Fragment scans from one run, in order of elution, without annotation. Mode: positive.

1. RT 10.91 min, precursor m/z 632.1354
{"msms": {"108.086": 100, "117.091": 77, "175.133": 55, "137.107": 50, "447.296": 49, "629.096": 45, "505.337": 44, "166.129": 43, "233.176": 41, "389.256": 40, "157.123": 38, "99.080": 37, "87.045": 35, "563.383": 35, "621.427": 31, "195.149": 28, "115.075": 26, "629.426": 22, "429.284": 20, "628.759": 20, "331.212": 19, "506.347": 16, "564.387": 14, "255.162": 14, "622.422": 14, "186.128": 13, "371.251": 12, "390.260": 12, "487.332": 12, "448.298": 11, "313.202": 10, "79.064": 9, "629.764": 9, "291.218": 9, "157.088": 9, "215.148": 8}}

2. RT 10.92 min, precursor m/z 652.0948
{"msms": {"648.780": 100, "648.445": 71, "649.114": 59, "649.448": 21, "337.109": 12, "648.112": 7, "649.778": 7}}

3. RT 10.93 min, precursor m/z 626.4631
{"msms": {"623.036": 100, "624.037": 18, "117.091": 16, "541.014": 9, "623.382": 8, "87.043": 8, "175.134": 7, "115.075": 5, "622.031": 4, "622.946": 4, "157.125": 4}}

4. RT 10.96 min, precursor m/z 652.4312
{"msms": {"649.113": 100, "648.780": 92, "649.446": 45, "337.108": 40, "648.446": 17, "649.786": 14, "338.112": 9, "174.072": 4}}

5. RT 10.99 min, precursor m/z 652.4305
{"msms": {"649.113": 100, "648.779": 99, "649.448": 49, "337.108": 47, "648.445": 14, "649.784": 12, "338.109": 7, "563.380": 6, "650.119": 5, "447.297": 4}}

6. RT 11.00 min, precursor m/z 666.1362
{"msms": {"563.384": 100, "232.116": 95, "175.074": 87, "438.793": 83, "409.261": 78, "503.327": 78, "496.330": 77, "466.311": 75, "505.344": 72, "447.294": 69, "622.427": 63, "117.089": 62, "438.286": 57, "621.427": 57, "290.158": 55}}

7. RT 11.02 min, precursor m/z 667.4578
{"msms": {"667.458": 100, "505.340": 4, "621.418": 4, "389.255": 3, "438.285": 3, "563.385": 3, "447.299": 3, "409.771": 2, "175.138": 2, "583.392": 2, "496.840": 2, "525.361": 2, "117.091": 2, "496.329": 2, "409.266": 2, "232.116": 2, "115.072": 2, "564.382": 2, "365.134": 2, "157.125": 2, "175.076": 2, "351.231": 1, "467.311": 1, "448.294": 1, "233.177": 1, "328.192": 1, "273.176": 1}}

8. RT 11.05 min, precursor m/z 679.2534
{"msms": {"365.139": 100, "337.105": 34, "366.143": 18, "677.408": 9, "338.110": 5, "288.880": 5}}

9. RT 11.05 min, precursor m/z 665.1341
{"msms": {"447.297": 100, "505.344": 79, "409.277": 79, "389.254": 79, "115.076": 78, "438.293": 74, "496.328": 65, "563.380": 63, "380.248": 60, "621.422": 55, "467.314": 54, "175.134": 50, "525.352": 48, "117.092": 47, "371.247": 46, "554.381": 46, "619.406": 40, "445.279": 38, "467.818": 37, "273.190": 35, "313.201": 34, "496.837": 34, "663.459": 34, "155.082": 33, "351.233": 33, "438.790": 33, "387.238": 33, "583.392": 32, "380.751": 32, "429.289": 31, "466.312": 31, "506.354": 30}}

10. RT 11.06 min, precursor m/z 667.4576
{"msms": {"667.457": 100, "389.254": 4, "505.335": 3, "467.312": 3, "438.289": 3, "447.298": 3, "409.271": 3, "621.423": 2, "496.333": 2, "563.374": 2, "117.092": 2, "438.794": 2, "525.357": 2, "371.243": 2, "380.247": 2, "467.813": 2, "409.777": 2, "175.132": 2, "496.836": 2, "351.235": 1, "331.215": 1, "186.125": 1, "313.205": 1, "157.105": 1, "429.283": 1, "157.123": 1, "525.860": 1, "554.372": 1, "174.070": 1, "506.342": 1, "561.372": 1}}

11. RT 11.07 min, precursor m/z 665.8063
{"msms": {"563.381": 100, "447.296": 88, "438.287": 76, "467.311": 74, "389.255": 72, "621.420": 66, "409.270": 60, "505.340": 60, "496.331": 47, "380.249": 45, "371.242": 43, "525.359": 41, "429.286": 35, "663.467": 35, "117.090": 34, "175.135": 34, "331.209": 31, "203.097": 31, "174.073": 30, "467.814": 30, "186.125": 29, "342.222": 29, "232.114": 29, "313.201": 29, "408.263": 28, "365.145": 28, "380.752": 28, "496.839": 28, "622.433": 27, "351.228": 26, "215.144": 25}}

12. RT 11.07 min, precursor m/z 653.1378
{"msms": {"337.108": 100, "117.091": 21, "233.178": 18, "338.114": 18, "108.087": 17, "505.337": 13, "157.122": 11, "563.383": 10, "137.106": 10, "621.420": 9, "175.134": 9, "389.250": 8, "87.042": 7, "447.297": 6, "255.160": 6, "649.784": 5, "115.075": 5, "650.113": 5, "503.326": 4, "174.073": 4}}

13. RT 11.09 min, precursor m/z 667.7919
{"msms": {"667.792": 100, "447.296": 4, "438.288": 3, "409.271": 3, "621.424": 3, "467.311": 2, "563.381": 2, "496.335": 2, "389.257": 2, "380.249": 2, "117.092": 2, "448.299": 1, "525.354": 1, "371.246": 1, "525.859": 1, "313.201": 1, "438.792": 1, "380.751": 1, "496.838": 1, "351.228": 1, "505.338": 1, "554.370": 1, "409.770": 1, "203.092": 1, "232.114": 1, "622.427": 1, "506.343": 1, "174.072": 1, "186.125": 1, "467.808": 1, "175.134": 1}}

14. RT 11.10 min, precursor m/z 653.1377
{"msms": {"337.107": 100, "108.087": 33, "175.134": 20, "447.296": 18, "505.340": 18, "117.091": 17, "338.113": 17, "621.419": 16, "233.174": 14, "157.122": 12, "115.076": 10, "186.122": 10, "166.131": 9, "87.044": 8, "563.373": 7, "137.106": 7, "649.442": 7, "389.252": 7, "331.212": 6, "215.151": 5, "387.238": 5, "101.097": 5, "99.081": 5, "487.319": 5, "371.237": 5, "255.157": 5, "291.216": 5, "445.282": 5, "506.346": 4, "79.061": 4, "622.422": 4, "390.260": 4}}

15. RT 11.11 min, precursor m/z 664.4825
{"msms": {"467.311": 100, "447.296": 96, "389.256": 92, "409.270": 87, "438.293": 84, "505.337": 72, "563.380": 70, "496.331": 69, "380.248": 67, "467.812": 60, "438.794": 59, "621.422": 56, "525.352": 47, "496.832": 47, "117.091": 44, "313.202": 43, "380.750": 41, "175.135": 40, "371.245": 40, "351.226": 40, "409.773": 37, "525.859": 36, "554.372": 34, "157.103": 34, "331.210": 32, "583.396": 32, "400.263": 30, "497.339": 29, "390.261": 29, "468.314": 29, "622.427": 28, "186.122": 27, "487.327": 26, "448.297": 25, "215.146": 24}}

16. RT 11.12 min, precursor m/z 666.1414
{"msms": {"447.296": 100, "409.271": 90, "525.355": 81, "438.291": 81, "563.380": 79, "621.420": 75, "505.335": 72, "467.311": 67, "496.331": 59, "117.091": 58, "380.248": 58, "389.259": 55, "438.793": 42, "342.221": 41, "186.127": 40, "467.815": 38, "448.303": 33, "313.203": 33, "331.214": 31, "351.227": 31, "622.426": 30, "157.104": 30, "175.136": 30, "380.750": 29, "409.773": 28, "371.244": 27, "233.179": 27, "203.094": 26, "496.836": 25, "232.114": 25, "554.373": 24, "261.136": 24}}

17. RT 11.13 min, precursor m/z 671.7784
{"msms": {"668.127": 100, "668.460": 87, "668.794": 39, "667.790": 15, "669.128": 14, "669.460": 5}}

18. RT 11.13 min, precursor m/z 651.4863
{"msms": {"648.445": 100, "337.107": 84, "648.110": 58, "648.779": 55, "108.086": 29, "649.111": 25, "117.091": 24, "175.134": 21, "157.123": 17, "137.108": 16, "447.299": 15, "115.075": 15, "166.129": 14, "563.379": 14, "505.333": 14, "87.043": 14, "99.080": 13, "621.421": 11, "389.251": 11, "338.108": 10, "233.176": 10, "331.212": 8, "186.126": 8, "429.282": 8, "371.242": 7, "649.448": 7, "195.150": 7, "291.217": 6, "506.345": 5, "313.197": 5, "255.159": 5, "448.298": 4, "215.148": 4, "387.240": 4}}

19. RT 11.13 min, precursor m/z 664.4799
{"msms": {"447.297": 100, "438.289": 96, "389.255": 83, "621.423": 80, "409.272": 74, "505.338": 72, "467.313": 70, "525.355": 63, "380.249": 60, "563.382": 60, "496.335": 57, "409.772": 57, "467.814": 50, "117.091": 48, "438.792": 48, "186.126": 46, "351.228": 45, "496.836": 44, "380.752": 41, "371.246": 39, "233.178": 36, "554.378": 36, "331.215": 33, "622.424": 33, "313.204": 32, "506.339": 28, "554.876": 27, "525.862": 27, "448.300": 25, "175.134": 25, "439.293": 23, "583.394": 21, "429.287": 20, "157.104": 20, "564.380": 20}}

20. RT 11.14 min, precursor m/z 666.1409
{"msms": {"621.425": 100, "438.291": 95, "409.272": 84, "447.298": 83, "467.310": 72, "389.254": 68, "505.338": 66, "563.381": 65, "380.248": 57, "467.816": 53, "496.331": 48, "117.092": 47, "525.357": 37, "186.125": 37, "175.134": 36, "438.790": 31, "554.378": 31, "331.213": 29, "371.243": 27, "174.073": 27, "313.200": 26, "351.230": 26, "429.288": 26, "409.774": 25, "380.750": 25, "203.095": 25, "506.339": 25, "496.832": 24, "157.109": 24, "622.424": 23, "564.386": 22, "232.115": 22, "448.301": 21}}

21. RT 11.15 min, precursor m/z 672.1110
{"msms": {"668.462": 100, "668.797": 77, "669.128": 28, "668.125": 24, "669.471": 7, "667.789": 7, "672.112": 6, "286.888": 5, "447.297": 5, "423.192": 5, "365.152": 5, "621.419": 5, "563.383": 5, "209.029": 4, "389.250": 4}}

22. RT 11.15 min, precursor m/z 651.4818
{"msms": {"337.107": 100, "648.446": 85, "648.112": 61, "108.086": 46, "648.779": 45, "117.092": 33, "447.294": 32, "137.107": 32, "175.134": 29, "157.121": 26, "166.131": 23, "338.113": 22, "563.377": 20, "505.342": 20, "649.117": 17, "99.080": 16, "389.254": 16, "621.421": 16, "186.124": 13, "233.177": 12, "87.043": 12, "115.075": 12, "448.301": 10, "331.210": 9, "195.151": 9, "291.222": 8, "313.201": 7, "224.176": 6, "506.342": 6, "79.065": 6, "371.239": 6, "429.288": 5, "487.328": 5, "81.029": 5, "649.460": 5, "387.236": 5}}

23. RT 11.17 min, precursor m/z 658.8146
{"msms": {"438.290": 100, "409.269": 88, "447.296": 87, "380.250": 86, "467.314": 71, "496.331": 69, "505.335": 56, "389.256": 55, "409.772": 54, "525.356": 53, "117.092": 51, "438.794": 50, "467.816": 46, "621.427": 39, "313.204": 35, "175.133": 34, "351.229": 33, "563.380": 32, "380.750": 28, "554.379": 27, "342.223": 27, "371.243": 26, "496.837": 26, "186.126": 25, "448.297": 24, "233.178": 22, "506.341": 21, "157.105": 21, "583.398": 20, "351.730": 20, "331.211": 20, "429.286": 19, "525.852": 19, "390.258": 19, "487.330": 18, "400.267": 18}}

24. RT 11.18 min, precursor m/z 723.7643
{"msms": {"667.795": 100, "667.457": 94, "668.123": 59, "668.459": 26, "668.798": 9}}

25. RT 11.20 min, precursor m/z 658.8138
{"msms": {"409.269": 100, "380.249": 90, "438.291": 84, "447.297": 74, "467.311": 67, "389.253": 50, "496.332": 49, "505.337": 48, "438.791": 45, "117.092": 44, "467.813": 42, "525.357": 41, "409.774": 37, "496.834": 37, "175.134": 32, "313.201": 30, "371.244": 29, "621.421": 29, "380.750": 27, "525.852": 25, "351.228": 24, "563.380": 23, "157.107": 22, "186.124": 21, "331.213": 20, "554.374": 19, "342.223": 18, "233.177": 18, "429.285": 18, "503.322": 17, "448.300": 17, "351.728": 17, "157.123": 16, "466.305": 15, "400.266": 15, "554.873": 14}}

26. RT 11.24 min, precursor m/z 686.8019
{"msms": {"686.803": 100, "679.472": 6, "496.329": 6, "337.107": 5, "467.312": 5, "619.404": 5, "115.078": 5, "232.119": 5, "389.258": 5, "371.261": 4, "466.808": 4, "445.281": 4}}

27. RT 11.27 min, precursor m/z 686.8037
{"msms": {"686.805": 100, "447.300": 6, "337.108": 5, "677.449": 5, "496.332": 4, "115.075": 4, "679.473": 4, "505.333": 3, "438.801": 3, "232.116": 3, "495.317": 3, "233.112": 3, "438.291": 3, "380.246": 3, "261.136": 3, "563.389": 3, "503.317": 3, "467.309": 3, "466.799": 2, "233.182": 2, "621.416": 2, "175.136": 2, "408.253": 2, "496.826": 2, "203.092": 2, "380.755": 2, "466.297": 2}}

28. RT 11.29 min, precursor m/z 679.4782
{"msms": {"365.139": 100, "676.790": 51, "337.108": 47, "677.123": 47, "677.458": 35, "366.137": 17, "677.790": 13, "438.293": 12, "380.252": 10, "338.109": 10, "447.299": 9, "496.332": 9, "389.261": 8, "467.314": 8, "505.343": 8, "408.262": 7, "115.077": 7, "525.355": 7, "175.136": 7, "409.268": 6, "445.286": 6, "409.770": 6, "379.239": 6, "117.090": 6, "186.123": 5, "467.816": 5, "496.834": 4, "448.298": 4, "290.878": 4, "438.796": 4}}

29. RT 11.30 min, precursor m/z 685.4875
{"msms": {"438.293": 100, "563.373": 82, "621.430": 79, "447.297": 73, "117.093": 70, "409.274": 56, "438.791": 54, "380.752": 54, "351.224": 46, "467.316": 44, "380.245": 42, "505.341": 39, "496.327": 37, "679.468": 36, "389.260": 36, "525.859": 36, "174.074": 33, "429.281": 32, "232.115": 31, "342.221": 31, "175.135": 30, "331.215": 30, "445.285": 30, "115.077": 30, "337.111": 30, "341.216": 29, "680.478": 29, "554.369": 27, "313.202": 26, "682.797": 26, "619.419": 26, "525.362": 25}}

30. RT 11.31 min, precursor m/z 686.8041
{"msms": {"686.805": 100, "467.312": 5, "621.418": 4, "563.380": 4, "496.333": 4, "438.289": 4, "447.294": 3, "505.335": 3, "679.463": 3, "438.793": 3, "389.253": 2, "525.352": 2, "437.284": 2, "409.267": 2, "117.092": 2, "313.201": 2, "261.134": 2, "390.260": 2, "380.250": 2, "409.772": 2, "622.429": 2, "554.883": 2, "371.247": 2, "157.122": 1, "99.079": 1, "680.466": 1, "247.048": 1, "503.316": 1, "467.818": 1, "175.132": 1, "337.104": 1, "554.369": 1, "564.381": 1}}

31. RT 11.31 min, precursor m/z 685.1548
{"msms": {"438.289": 100, "679.463": 69, "621.427": 63, "447.295": 53, "505.342": 53, "389.256": 47, "117.092": 44, "525.358": 44, "467.312": 43, "409.777": 42, "496.336": 39, "680.464": 38, "409.268": 36, "380.247": 36, "175.133": 33, "337.110": 32, "583.396": 32, "563.378": 31, "496.841": 30, "524.344": 29, "379.236": 27, "313.205": 25, "445.287": 24, "261.135": 24, "622.433": 24, "380.758": 24, "186.125": 23, "233.177": 23, "467.812": 23, "331.211": 22, "429.282": 22, "439.306": 21}}

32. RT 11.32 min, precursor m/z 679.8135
{"msms": {"365.138": 100, "337.106": 55, "677.124": 53, "676.791": 45, "677.456": 40, "366.142": 33, "677.790": 19, "175.133": 19, "467.312": 16, "438.287": 16, "409.267": 16, "496.334": 15, "447.294": 14, "409.773": 13, "389.257": 12, "505.331": 11, "467.815": 10, "677.415": 9, "495.324": 9, "525.350": 9, "661.459": 9, "503.323": 9, "115.075": 8, "380.750": 8, "117.090": 8, "496.834": 8, "495.825": 8, "233.176": 7, "380.253": 7, "379.243": 7, "468.313": 7, "438.795": 7, "338.118": 6, "466.300": 6, "367.144": 6, "437.286": 6}}

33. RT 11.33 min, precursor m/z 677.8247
{"msms": {"365.139": 100, "337.108": 45, "438.290": 26, "366.146": 21, "380.248": 14, "467.314": 13, "525.358": 11, "496.330": 10, "447.301": 10, "389.259": 9, "117.092": 9, "438.794": 9, "338.110": 8, "496.830": 8, "409.273": 8, "445.286": 8, "379.239": 8, "351.225": 7, "409.771": 7, "554.369": 7, "503.320": 6, "563.380": 6, "437.285": 6, "621.419": 6, "467.816": 6, "466.306": 6, "115.075": 6, "186.124": 5, "505.339": 5, "524.352": 5, "429.287": 5, "175.134": 5, "313.200": 5, "288.884": 5, "506.341": 5, "561.365": 5}}

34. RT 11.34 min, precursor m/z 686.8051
{"msms": {"686.805": 100, "438.289": 4, "505.337": 4, "409.267": 3, "496.336": 3, "447.296": 3, "621.421": 3, "467.312": 3, "679.469": 3, "563.382": 2, "337.111": 2, "389.255": 2, "313.200": 2, "525.350": 2, "554.377": 2, "438.796": 2, "622.435": 2, "467.817": 2, "380.258": 2, "157.122": 1, "175.136": 1, "117.091": 1, "525.854": 1, "496.839": 1, "429.284": 1, "232.117": 1, "233.177": 1, "680.473": 1, "351.223": 1, "564.383": 1, "387.233": 1, "115.073": 1, "503.317": 1, "380.750": 1}}

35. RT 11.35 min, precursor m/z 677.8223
{"msms": {"365.138": 100, "337.107": 47, "467.312": 30, "409.268": 27, "366.141": 26, "447.295": 23, "438.291": 21, "496.328": 21, "563.384": 16, "467.816": 16, "380.247": 15, "389.255": 15, "505.336": 14, "524.345": 13, "175.134": 13, "525.347": 13, "409.770": 13, "496.837": 13, "117.094": 13, "351.228": 12, "338.105": 10, "408.257": 10, "437.288": 9, "612.420": 9, "115.072": 9, "621.422": 8, "313.196": 8, "233.177": 7, "603.411": 7, "554.891": 7, "157.105": 7, "503.325": 7, "525.860": 7, "445.281": 6, "288.883": 6, "466.302": 6}}

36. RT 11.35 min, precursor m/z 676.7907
{"msms": {"365.138": 100, "676.786": 46, "337.107": 39, "409.270": 31, "467.308": 29, "380.249": 25, "438.292": 25, "389.252": 21, "351.228": 17, "496.327": 17, "447.297": 16, "175.135": 14, "438.796": 13, "525.352": 12, "505.335": 12, "496.836": 11, "366.144": 11, "563.380": 11, "554.377": 11, "117.091": 11, "553.365": 10, "331.212": 10, "371.244": 10, "409.772": 9, "445.282": 9, "582.902": 9, "408.263": 9, "467.814": 9, "313.197": 9, "437.282": 9, "233.176": 8, "503.326": 8, "561.362": 8, "342.225": 8, "215.148": 8, "525.862": 8}}

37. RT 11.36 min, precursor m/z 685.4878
{"msms": {"621.423": 100, "496.330": 94, "467.312": 91, "679.463": 89, "505.341": 78, "389.253": 75, "447.298": 75, "525.356": 74, "409.271": 72, "438.292": 72, "563.382": 70, "438.794": 60, "380.250": 56, "496.837": 49, "467.815": 45, "409.770": 40, "380.754": 37, "429.280": 37, "371.245": 34, "175.131": 32, "117.090": 32, "244.167": 30, "525.853": 30, "351.230": 29, "313.201": 28, "331.210": 28, "506.333": 28, "680.471": 27, "445.274": 27, "619.403": 27, "115.075": 26, "203.094": 26, "448.300": 26, "583.400": 26, "661.451": 25, "612.414": 25}}

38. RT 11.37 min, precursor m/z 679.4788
{"msms": {"365.139": 100, "337.108": 47, "438.290": 40, "677.123": 36, "677.458": 34, "467.309": 33, "496.330": 32, "447.295": 32, "676.786": 28, "467.815": 28, "117.091": 26, "366.140": 24, "409.266": 23, "505.338": 23, "380.247": 21, "389.256": 20, "438.793": 20, "371.244": 17, "409.769": 17, "525.348": 15, "563.377": 15, "380.751": 14, "351.228": 14, "496.833": 14, "466.301": 12, "554.373": 12, "621.425": 12, "186.127": 12, "506.338": 11, "313.204": 11, "677.792": 11, "115.075": 10, "554.878": 10, "342.218": 10, "429.282": 10, "331.210": 10}}

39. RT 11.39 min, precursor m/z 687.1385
{"msms": {"687.139": 100, "438.288": 4, "679.463": 3, "409.269": 3, "389.254": 3, "496.333": 3, "563.380": 3, "447.296": 2, "380.249": 2, "525.354": 2, "621.423": 2, "467.312": 2, "505.337": 2, "409.772": 2, "438.790": 2, "351.226": 1, "437.283": 1, "496.835": 1, "175.133": 1, "680.465": 1, "117.091": 1, "467.818": 1, "554.378": 1, "622.426": 1, "448.297": 1, "331.212": 1, "157.104": 1, "186.126": 1, "429.285": 1, "313.200": 1, "273.189": 1, "380.746": 1, "583.391": 1, "371.244": 1, "233.175": 1}}

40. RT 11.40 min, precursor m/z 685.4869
{"msms": {"438.290": 100, "621.423": 74, "447.297": 74, "467.310": 65, "679.464": 59, "505.342": 56, "563.379": 52, "496.332": 50, "409.268": 49, "380.248": 48, "389.254": 45, "438.794": 43, "525.350": 41, "175.134": 33, "117.092": 32, "554.373": 32, "496.837": 32, "467.814": 32, "409.773": 31, "186.126": 31, "380.751": 26, "233.174": 25, "583.396": 23, "448.302": 23, "371.242": 23, "680.470": 22, "525.852": 22, "564.379": 22, "622.423": 22, "351.230": 21, "506.338": 21, "313.202": 20, "331.219": 20, "554.879": 18, "603.411": 18, "342.227": 17}}

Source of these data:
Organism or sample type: Homo sapiens
Mass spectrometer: maXis
Preparation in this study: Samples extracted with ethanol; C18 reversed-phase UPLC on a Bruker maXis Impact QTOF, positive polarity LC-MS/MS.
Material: skin swab
Clinical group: healthy late preterm infant
Method: C18 RP-UPLC maXis Impact positive mode
